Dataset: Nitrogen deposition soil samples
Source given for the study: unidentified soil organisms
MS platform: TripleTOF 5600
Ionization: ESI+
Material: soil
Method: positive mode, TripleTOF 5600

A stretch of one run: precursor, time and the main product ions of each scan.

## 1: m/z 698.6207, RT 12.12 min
680.6217 100
618.5342 60
663.5609 28
397.3739 19
386.3523 19
681.6446 19
374.3481 19
300.2880 13
662.6237 12
382.3925 9
296.2497 8
360.3279 7
681.6077 6
381.3891 5
358.3059 5

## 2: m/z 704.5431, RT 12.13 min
669.6180 100
668.6037 83
687.6316 38
386.3347 29
387.3430 27
388.3445 20
686.6156 19
385.3279 18
668.6506 14
403.3511 11
402.3498 11
384.3231 10
641.6055 7
667.6343 7
659.5876 6
404.3748 5
666.6030 5

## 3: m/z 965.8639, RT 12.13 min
965.8724 100
665.5923 91
704.6313 34
384.3239 28
920.8934 25
947.8571 16
401.3482 16
647.6508 12
647.6180 9
646.6044 8
646.6329 8
947.9094 8
664.6395 7
620.5931 6
902.8735 5
665.6389 5
387.3594 4
645.6132 4

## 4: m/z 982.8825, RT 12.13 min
665.5948 100
965.8615 75
982.8732 37
401.3518 34
384.3270 18
947.8541 14
666.5891 12
965.8195 11
965.8943 11
665.6340 6
965.9358 4

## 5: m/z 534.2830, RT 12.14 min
517.2356 100
173.0814 47
534.2827 23
60.0822 17
155.0701 10
195.0359 9
101.0635 9
389.1854 4

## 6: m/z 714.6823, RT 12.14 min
696.6279 100
386.3413 69
403.3634 41
669.6069 33
385.3325 33
415.3665 30
697.6483 29
669.6439 29
696.7029 15
163.0808 11
105.0699 9
147.0784 7

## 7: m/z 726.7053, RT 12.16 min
645.6259 100
681.6468 70
381.3860 31
647.5438 15
663.6573 13
663.6219 11
667.6128 7
444.4128 6
667.6567 4
364.3586 4

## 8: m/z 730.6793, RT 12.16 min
667.6097 100
386.3426 39
685.6182 38
384.3232 20
730.6758 17
401.3481 16
403.3693 16
695.6586 10
695.6277 7
414.3722 7
381.3864 5
645.6318 4
694.6163 4
726.5985 4
387.3440 4

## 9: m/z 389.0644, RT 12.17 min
195.0355 100
116.9693 47
134.9757 15
207.0367 6

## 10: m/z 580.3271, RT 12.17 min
580.3270 100
562.5447 41
562.6118 23
292.3102 8
122.0969 8
195.0390 7
46.0681 3

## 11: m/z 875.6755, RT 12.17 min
681.6656 100
875.6656 72
681.6360 57
663.6404 54
645.6336 45
195.0379 35
381.3839 28
645.6173 22
645.6576 14
663.7115 11
681.6091 9
663.6115 6
602.5181 5

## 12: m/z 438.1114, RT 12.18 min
353.1322 100
133.0640 72
163.0727 48
181.0876 39
91.0540 27
107.0483 26
105.0705 16
181.0768 16
107.9675 13
121.0622 10
315.1647 7
119.0521 5

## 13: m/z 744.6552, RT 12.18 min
667.6125 100
685.6230 43
386.3394 32
384.3264 26
401.3541 16
403.3710 14
397.3768 4
681.6212 4

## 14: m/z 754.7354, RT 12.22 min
681.6491 100
645.6294 96
663.6272 53
381.3876 25
381.3763 8
74.0968 6
668.6131 6
364.3652 5

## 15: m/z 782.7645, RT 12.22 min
724.6034 100
665.5947 73
681.6448 72
782.7550 69
102.1286 64
683.6470 50
645.6436 30
665.6132 29
647.6413 28
645.6188 28
381.3764 25
593.5136 23
723.6045 21
681.6711 21
764.6187 17
593.5440 17
723.6417 13
401.3484 13
681.6063 12
381.4115 9
665.6562 8
384.3231 6
663.6414 6
724.5566 4
723.5760 4

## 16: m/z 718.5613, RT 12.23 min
665.5958 100
701.6172 46
384.3253 37
401.3521 32
683.6087 21
718.5609 10

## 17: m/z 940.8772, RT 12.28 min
923.8521 100
639.5825 62
667.6097 54
401.3526 24
384.3230 18
386.3391 14
375.3353 11
358.3112 7
640.5836 7
922.8135 6
403.3713 5
685.6195 4

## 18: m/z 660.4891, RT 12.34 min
643.6042 100
642.6049 75
660.4796 61
643.4681 50
107.0532 24
175.0992 21
643.4968 20
575.2545 19
89.0605 11
133.0938 5

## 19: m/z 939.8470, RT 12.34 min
939.8456 100
665.5977 95
401.3545 29
384.3261 22
921.8280 11
683.6163 9
639.5864 9

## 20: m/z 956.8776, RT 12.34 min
939.8447 100
665.5956 85
401.3535 21
921.8206 17
384.3251 14
683.6061 13

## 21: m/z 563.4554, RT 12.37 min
360.3219 100
563.4475 78
318.2769 70
276.2277 38
546.2628 33
282.2708 18
546.2878 15
381.2831 13
155.0715 10
173.0707 10
173.0819 10
297.1951 9
339.2354 6
83.0531 6
546.2492 6
200.1094 5
174.0877 4

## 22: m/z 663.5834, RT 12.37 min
663.5749 100
645.6350 87
381.3832 60
495.2684 15
551.3297 15
364.3556 15
607.3905 10
496.2828 9
439.1998 6
590.5606 5
100.1134 4

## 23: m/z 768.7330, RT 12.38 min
669.6251 100
768.7429 48
386.3381 46
403.3694 21
100.1118 15

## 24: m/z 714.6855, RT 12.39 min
669.6284 100
386.3412 88
714.6855 50
403.3685 42
105.0707 7

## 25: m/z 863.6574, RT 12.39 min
195.0350 100
863.6537 40
116.9687 12
134.9783 7

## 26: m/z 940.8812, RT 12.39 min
666.5988 100
639.5779 43
923.8530 28
665.6141 24
667.6212 23
922.8519 22
401.3585 20
923.8771 17
402.3490 16
665.5877 16
639.6210 13
384.3211 13
640.5698 12
922.8216 5
385.3355 5
667.6504 4

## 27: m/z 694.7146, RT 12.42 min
649.6557 100
383.4000 31
386.3406 11
676.6343 5

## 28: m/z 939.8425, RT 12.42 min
665.5901 100
939.8434 72
708.6132 47
708.6459 22
401.3617 21
384.3257 18
649.6572 9
383.4057 8
358.3221 8
401.3445 8
639.5721 7
383.4265 7
495.2766 6

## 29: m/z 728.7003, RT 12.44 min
669.6284 100
386.3414 91
728.7000 64
403.3664 36
665.5942 5
105.0703 5
647.6397 4

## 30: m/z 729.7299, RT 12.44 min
670.6318 100
386.3426 58
387.3437 52
693.6266 26
404.3708 23
669.6249 21
403.3690 21
667.6083 11
384.3219 8
685.6178 7
666.5962 6
401.3524 6
412.3510 6
105.0703 5
711.6422 5

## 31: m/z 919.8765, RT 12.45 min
919.8693 100
645.6264 65
663.6309 16
381.3827 12
619.6135 8
901.9119 5
901.8767 5
901.8347 4
364.3604 4

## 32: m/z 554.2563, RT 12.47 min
80.0516 100
145.0734 29
133.0636 26
223.0643 24
163.0742 21
164.0809 16
281.0525 16
107.0499 13
146.0661 12
165.0684 8
326.1471 6
255.2321 5
177.0887 4
163.0827 4

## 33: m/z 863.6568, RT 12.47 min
195.0356 100
863.6517 52
386.3487 31
723.5693 17
384.3293 10
667.5900 10
367.2926 10
116.9705 4

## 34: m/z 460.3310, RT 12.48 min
381.2874 100
255.1511 66
339.2360 65
297.1959 54
460.3336 40
213.0993 29
339.2247 11
86.1022 8

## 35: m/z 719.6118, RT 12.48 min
666.6001 100
702.6222 44
385.3322 26
402.3539 22
684.6106 22
384.3246 10
401.3541 9
708.5984 7

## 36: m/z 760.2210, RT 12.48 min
665.5960 100
723.5975 74
701.6189 64
384.3263 30
401.3538 30
683.6035 24
760.2281 6

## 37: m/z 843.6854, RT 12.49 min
649.6603 100
195.0354 40
723.5942 26
843.6772 25
383.4082 7
158.1531 5
682.6298 5
780.7155 4

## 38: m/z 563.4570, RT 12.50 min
563.4503 100
360.3237 84
318.2749 76
276.2346 70
546.2514 52
546.2689 40
173.0804 35
155.0713 30
381.2828 23
174.0822 18
282.2811 14
546.2850 14
345.1478 10
297.2131 9
395.1707 8
94.0668 8
129.0553 7
195.0408 7
346.1479 7
227.1256 6
202.1133 6
178.1542 5
346.1614 5
276.2064 4
201.1096 4
342.2979 4
83.0508 4
111.0424 3

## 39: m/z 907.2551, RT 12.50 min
907.2606 100
430.0858 29
429.0947 27
355.0712 16
341.0208 14
281.0511 12
342.0196 9
356.0775 8
724.6035 8
221.0814 7
490.0530 6
725.5978 5
147.0672 4
207.0330 4
822.3017 4
282.0536 4
704.6221 4
890.2467 3
416.0499 3
415.0422 3
353.9571 2
195.0349 2
295.1091 2
503.1323 2
222.0862 2
429.0666 2
395.1924 2
295.0875 2

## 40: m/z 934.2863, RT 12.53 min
934.2994 100
917.4305 46
621.5222 19
866.6394 15
737.6667 7
46.0664 7

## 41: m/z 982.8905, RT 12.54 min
665.5972 100
965.8748 88
667.6167 80
965.8413 72
401.3553 54
384.3275 33
663.5673 30
982.8873 25
386.3346 20
965.9428 19
403.3654 18
947.8382 12
923.8536 9
683.6021 8
664.5883 8
386.3627 6
683.6259 6
681.5778 6
245.2288 5
966.8660 5
966.8923 5
947.8687 5

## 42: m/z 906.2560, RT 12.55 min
906.2560 100
429.0894 46
355.0712 32
341.0176 17
281.0507 13
221.0848 11
207.0328 4
415.0404 4
267.0017 4
295.1060 3
503.1087 3
400.9886 3
147.0646 2
889.2236 2

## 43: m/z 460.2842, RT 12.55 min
381.2869 100
297.1927 69
339.2443 62
255.1457 41
60.0825 17
167.0831 15
213.1024 13
80.0487 9
94.0653 7
339.2182 7
149.0759 5
119.0905 4

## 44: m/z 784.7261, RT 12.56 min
667.6069 100
784.7332 47
685.6227 24
401.3495 18
384.3295 18
724.6173 18
386.3372 15
403.3661 14
100.1132 9
122.0961 6
683.6616 5
649.6446 4

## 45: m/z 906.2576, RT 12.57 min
906.2566 100
429.0867 36
355.0703 33
341.0178 16
281.0510 11
221.0858 10
295.1002 3
207.0331 3
266.9993 3
147.0656 2
415.0304 2
400.9901 2
503.1237 1

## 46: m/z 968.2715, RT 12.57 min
667.6119 100
668.6068 97
80.0514 77
668.6351 52
384.3276 42
402.3541 28
950.8575 24
386.3412 24
401.3377 21
341.0211 21
666.5923 20
403.3670 19
355.0763 17
950.9066 16
949.8787 16
221.0868 16
665.5778 14
404.3710 11
429.0984 9
665.6255 9
951.9026 8
387.3476 8
666.6469 7
667.5764 7
638.4219 7
401.3605 6
404.3939 5
386.3603 5

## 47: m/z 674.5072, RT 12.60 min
639.5722 100
358.3032 61
384.3291 29
674.5002 28
657.6027 28
375.3359 25
401.3531 17
657.5718 15
384.3137 14
639.6083 13
355.2843 10
311.2921 9
639.5309 7
145.1091 7
401.3323 4

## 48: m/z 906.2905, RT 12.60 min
429.0862 100
355.0703 65
341.0199 32
221.0838 22
281.0515 21
415.0366 12
266.9969 10
724.6100 9
147.0645 8
207.0319 7
503.1063 7
369.1175 6
295.1048 6

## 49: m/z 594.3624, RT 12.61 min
310.3134 100
345.1621 37
594.3672 33
577.5945 32
60.0832 30
311.3064 29
157.0141 19
163.0872 17

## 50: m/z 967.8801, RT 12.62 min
667.6084 100
967.8738 80
949.8611 18
386.3400 17
401.3496 16
403.3666 15
384.3244 12

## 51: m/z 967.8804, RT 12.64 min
667.6102 100
967.8771 74
386.3402 16
949.8682 15
403.3662 14
384.3235 13
401.3518 13
